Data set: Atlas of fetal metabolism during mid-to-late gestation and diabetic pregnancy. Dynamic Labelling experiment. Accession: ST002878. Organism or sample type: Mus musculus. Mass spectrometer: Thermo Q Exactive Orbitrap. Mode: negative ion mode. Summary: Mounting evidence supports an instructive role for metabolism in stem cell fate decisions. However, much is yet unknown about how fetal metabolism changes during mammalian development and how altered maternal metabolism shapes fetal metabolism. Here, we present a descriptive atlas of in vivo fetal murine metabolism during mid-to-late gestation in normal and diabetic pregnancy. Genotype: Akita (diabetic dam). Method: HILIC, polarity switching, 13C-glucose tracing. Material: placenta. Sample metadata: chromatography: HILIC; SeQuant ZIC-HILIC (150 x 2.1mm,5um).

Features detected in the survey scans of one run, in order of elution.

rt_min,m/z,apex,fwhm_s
11.77,413.9577,8.6e3,34
11.77,292.1907,8.5e3,51
11.77,238.8994,7.9e3,38
11.77,230.9347,6.1e3,14
11.82,194.9135,1.7e4,41
11.82,209.0892,1.6e4,171
11.82,253.9049,1.3e4,120
11.82,198.0767,1.0e4,115
11.88,350.8686,5.8e4,123
11.88,312.9129,5.6e4,171
11.88,144.9738,3.9e4,113
11.88,417.9736,3.4e4,130
11.88,178.9325,2.9e4,356
11.88,260.8785,2.0e4,44
11.88,380.8606,1.7e4,143
11.88,351.8585,1.3e4,116
11.88,298.8945,9.6e3,158
11.88,384.8564,8.5e3,58
11.88,271.2267,7.6e3,27
11.94,334.8947,1.3e5,168
11.94,400.8662,6.9e4,130
11.94,327.9836,1.4e4,120
11.94,433.9472,1.2e4,106
11.94,197.9015,1.2e4,41
11.94,182.9298,1.1e4,106
11.94,522.8018,8.7e3,58
11.94,362.8764,8.0e3,65
11.94,286.9239,8.0e3,72
11.99,294.9023,1.4e5,171
11.99,206.9485,1.0e5,414
11.99,277.9234,5.4e4,175
11.99,260.9277,2.3e4,178
11.99,483.9449,2.1e4,120
11.99,343.8948,2.1e4,165
11.99,440.8582,1.8e4,109
11.99,282.9097,1.7e4,311
11.99,321.0100,1.7e4,328
11.99,120.9948,1.1e4,106
11.99,164.0450,1.0e4,27
11.99,115.0497,9.7e3,75
11.99,330.8788,8.7e3,89
11.99,436.8421,8.2e3,109
11.99,98.9504,7.7e3,41
11.99,299.2579,7.3e3,37
12.05,319.8977,1.6e4,477
12.05,523.9371,1.1e4,99
12.05,442.8321,1.1e4,82
12.05,499.9187,9.1e3,55
12.05,272.9206,7.3e3,31
12.11,220.8858,2.8e4,41
12.11,72.9682,1.2e4,125
12.11,172.9275,1.0e4,68
12.11,125.0592,9.1e3,54
12.11,246.9027,8.9e3,48
12.11,256.9136,8.9e3,102
12.11,348.8812,8.7e3,41
12.11,211.1326,8.1e3,48
12.11,437.8251,7.9e3,58
12.11,192.1015,7.5e3,51
12.16,485.1965,1.3e5,24
12.16,268.9233,5.3e4,171
12.16,298.9122,3.9e4,609
12.16,507.1779,2.1e4,20
12.16,219.9385,1.4e4,530
12.16,426.8577,1.3e4,168
12.16,279.9054,1.2e4,459
12.16,520.8084,1.2e4,92
12.16,169.1219,1.0e4,229
12.16,392.8327,9.3e3,79
12.16,153.0904,7.9e3,75
12.16,248.0788,7.5e3,48
12.22,345.1263,5.3e4,24
12.22,367.1081,3.0e4,20
12.22,420.8530,2.2e4,154
12.22,473.0716,1.3e4,17
12.22,407.1004,1.2e4,14
12.22,262.9182,9.7e3,75
12.22,434.8534,8.0e3,58
12.22,144.0650,7.1e3,21
12.22,136.9473,6.9e3,27
12.27,320.8943,5.6e4,474
12.27,360.8863,3.0e4,175
12.27,187.1186,2.0e4,20
12.27,166.9558,1.6e4,464
12.27,234.9317,1.5e4,681
12.27,199.1048,1.5e4,14
12.27,361.0025,9.0e3,72
12.27,300.9019,6.5e3,37
12.34,159.1123,1.7e5,21
12.34,276.9309,2.7e4,411
12.34,526.8163,9.4e3,89
12.34,274.9239,9.1e3,79
12.34,135.0799,6.4e3,38
12.39,280.9018,4.2e4,566
12.39,156.9535,3.4e4,130
12.39,542.7902,1.1e4,92
12.39,222.9253,8.1e3,62
12.39,461.1580,7.7e3,41
12.45,377.9811,4.9e4,133
12.45,460.8452,2.0e4,126
12.45,398.8710,1.1e4,72
12.45,589.9088,1.0e4,75
12.45,264.1594,7.1e3,75
12.51,476.8173,1.6e4,116
12.51,218.9094,8.8e3,65
12.51,250.0355,8.6e3,68
12.51,255.9174,7.7e3,21
12.56,482.8235,1.2e4,85
12.56,498.7985,9.4e3,58
12.56,337.8658,8.4e3,41
12.56,379.0486,8.2e3,21
12.56,136.8901,8.0e3,44
12.56,293.8898,7.4e3,38
12.56,87.0548,6.6e3,28
12.62,208.9331,5.7e4,50
12.62,416.8515,8.7e3,45
12.68,364.0246,1.4e5,17
12.68,216.0499,1.4e5,17
12.68,386.0064,1.2e5,14
12.68,172.0599,6.5e4,17
12.68,407.9881,6.1e4,14
12.68,110.0232,5.7e4,17
12.68,146.0443,3.9e4,17
12.68,159.5259,3.6e4,17
12.68,336.8970,3.1e4,161
12.68,286.9107,3.0e4,31
12.68,210.9301,2.5e4,41
12.68,122.0342,1.9e4,102
12.68,310.9007,1.6e4,107
12.68,288.9079,1.6e4,20
12.68,154.0493,9.6e3,34
12.68,253.0851,7.9e3,17
12.74,246.8967,1.3e4,50
12.74,297.9159,1.1e4,400
12.74,246.0561,1.1e4,37
12.74,180.9246,1.1e4,37
12.74,134.9839,9.1e3,48
12.74,286.8892,8.7e3,31
12.79,94.9830,1.8e4,47
12.85,194.0895,5.0e4,43
12.85,502.9815,2.4e4,33
12.90,462.9891,4.7e4,36
12.90,205.0525,4.5e4,26
12.90,478.9626,2.0e4,30
12.90,432.9938,1.2e4,23
12.90,604.9111,1.1e4,23
12.90,111.0436,1.0e4,191
12.90,255.0385,8.3e3,33
12.90,271.2268,7.6e3,64
12.96,291.0538,1.9e5,23
12.96,357.0251,1.8e5,26
12.96,203.0554,1.5e5,23
12.96,397.0173,8.0e4,33
12.96,115.9191,7.6e4,274
12.96,459.1404,7.1e4,17
12.96,419.1479,5.9e4,17
12.96,181.0578,4.9e4,26
12.96,143.0810,4.8e4,30
12.96,372.9988,4.8e4,26
12.96,146.0938,4.7e4,20
12.96,300.0540,4.4e4,23
12.96,353.1766,4.1e4,17
12.96,269.0719,3.9e4,23
12.96,356.1843,3.8e4,30
12.96,307.0277,3.7e4,26
12.96,327.0299,3.6e4,26
12.96,334.1404,3.4e4,23
12.96,440.1039,2.9e4,26
12.96,141.0653,2.6e4,33
12.96,199.0684,2.5e4,26
12.96,329.1582,2.4e4,20
12.96,488.9805,2.3e4,26
12.96,263.0793,2.1e4,20
12.96,406.0177,1.9e4,26
12.96,225.0818,1.9e4,17
12.96,482.9709,1.8e4,20
12.96,393.0016,1.8e4,30
12.96,457.0178,1.8e4,20
12.96,433.1426,1.8e4,13
12.96,455.1252,1.7e4,13
12.96,541.0856,1.6e4,17
12.96,379.0410,1.6e4,20
12.96,321.0582,1.5e4,13
12.96,301.0641,1.5e4,17
12.96,165.0628,1.5e4,23
12.96,427.0065,1.4e4,17
12.96,340.0461,1.2e4,20
12.96,341.0562,1.2e4,13
12.96,331.0460,9.3e3,13
12.96,96.9911,9.2e3,329
12.96,544.9452,9.2e3,16
12.96,343.0620,9.2e3,13
12.96,156.1014,9.0e3,328
12.96,109.0279,8.6e3,27
12.96,417.1779,8.3e3,44
12.96,153.0904,7.9e3,50
12.96,227.1639,7.6e3,50
13.01,265.0559,7.3e4,23
13.01,251.0612,5.6e4,23
13.01,223.0865,4.8e4,23
